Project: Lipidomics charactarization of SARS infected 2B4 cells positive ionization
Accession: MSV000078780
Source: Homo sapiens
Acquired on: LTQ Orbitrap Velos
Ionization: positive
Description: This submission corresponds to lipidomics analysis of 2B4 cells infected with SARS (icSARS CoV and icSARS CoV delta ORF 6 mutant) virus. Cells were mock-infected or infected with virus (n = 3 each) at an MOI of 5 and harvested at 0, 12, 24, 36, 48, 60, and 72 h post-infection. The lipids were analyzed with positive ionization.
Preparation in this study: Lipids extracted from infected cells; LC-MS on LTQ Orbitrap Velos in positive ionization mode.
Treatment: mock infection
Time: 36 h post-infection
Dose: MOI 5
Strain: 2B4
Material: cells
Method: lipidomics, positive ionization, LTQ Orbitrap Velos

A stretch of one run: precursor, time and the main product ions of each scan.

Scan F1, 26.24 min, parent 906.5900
strong (>30%): 888.7480 889.8037
medium (5-30%): 279.1227 624.9324 645.7783 646.6050 664.7314 667.7350 721.5308 755.6442 763.6075 768.6512 777.6036 808.5810 815.7170 846.3748 862.6853 870.6925 871.6863 874.5671 875.6794 877.7792

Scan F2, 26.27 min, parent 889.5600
strong (>30%): 629.5679
medium (5-30%): 627.5556 628.5683 871.5911
weak (<5%): 341.2702 342.2902 343.3237

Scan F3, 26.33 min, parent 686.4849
strong (>30%): 228.1270 669.4619
medium (5-30%): 175.0855 193.0881 403.2077 459.2684 613.3990
weak (<5%): 211.0842 347.1328

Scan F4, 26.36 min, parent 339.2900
strong (>30%): 247.2120 265.2176 283.1396 321.2642
medium (5-30%): 81.0876 83.1115 95.0892 97.1011 109.0805 111.0610 121.0606 123.0645 135.0519 149.1018 163.1139 165.1311 177.1208 282.1452 303.2620 322.2565 323.2823 324.2575

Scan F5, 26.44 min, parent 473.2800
strong (>30%): 361.1535 417.2153
medium (5-30%): 211.0503 305.0913 427.3143
weak (<5%): 327.2266 373.2673 473.2784

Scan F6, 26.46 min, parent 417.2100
strong (>30%): 305.0913 361.1536 417.2150
medium (5-30%): 119.0847 211.0502
weak (<5%): 120.0880

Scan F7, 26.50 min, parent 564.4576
strong (>30%): 270.2366 546.4722
medium (5-30%): 321.1799 547.5146
weak (<5%): 271.1812

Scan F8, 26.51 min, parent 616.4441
strong (>30%): 598.3248 599.3749 607.4044
medium (5-30%): 253.2280 298.3180 327.2454 328.3338 339.2502 341.2434 342.3543 345.2499 346.3185 459.2867 460.3172 529.3797 541.4811 542.5419 560.3307 570.4245 573.5584 581.4898 608.0707

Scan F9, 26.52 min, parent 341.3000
strong (>30%): 267.2329 284.1597 285.1896
medium (5-30%): 81.0839 83.1105 95.0784 97.1000 109.0930 111.0831 123.0818 137.0815 164.0796 165.1044 177.1057 249.2345 265.2396 266.2301 323.2380
weak (<5%): 151.1075 178.0796 248.2288 285.8345

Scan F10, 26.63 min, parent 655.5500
strong (>30%): 145.0390 159.0664 171.0449 173.0668 185.0882 201.1769 213.1195 267.2170 341.2781 342.2862 369.2758 370.2654 371.2847 521.3733 581.4168 599.3485 637.4770
medium (5-30%): 157.0442 199.0928 268.2391 343.3604 638.3087

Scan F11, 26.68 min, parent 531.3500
strong (>30%): 401.2204 418.2186 457.2830
medium (5-30%): 119.0846 269.0915 325.1535 345.1583 361.1530 362.1565 363.1606 417.2149 419.1869 419.2290 475.2497 513.3445
weak (<5%): 213.0293 306.0946 474.2797

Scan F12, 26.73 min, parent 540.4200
strong (>30%): 270.2530 484.3706 521.4692 522.4479 523.4141
medium (5-30%): 271.2384 281.1337 288.2405 316.3179 344.2567 345.2413 358.2542 466.3690 485.3592 496.5717
weak (<5%): 272.3370 289.2978 414.2704
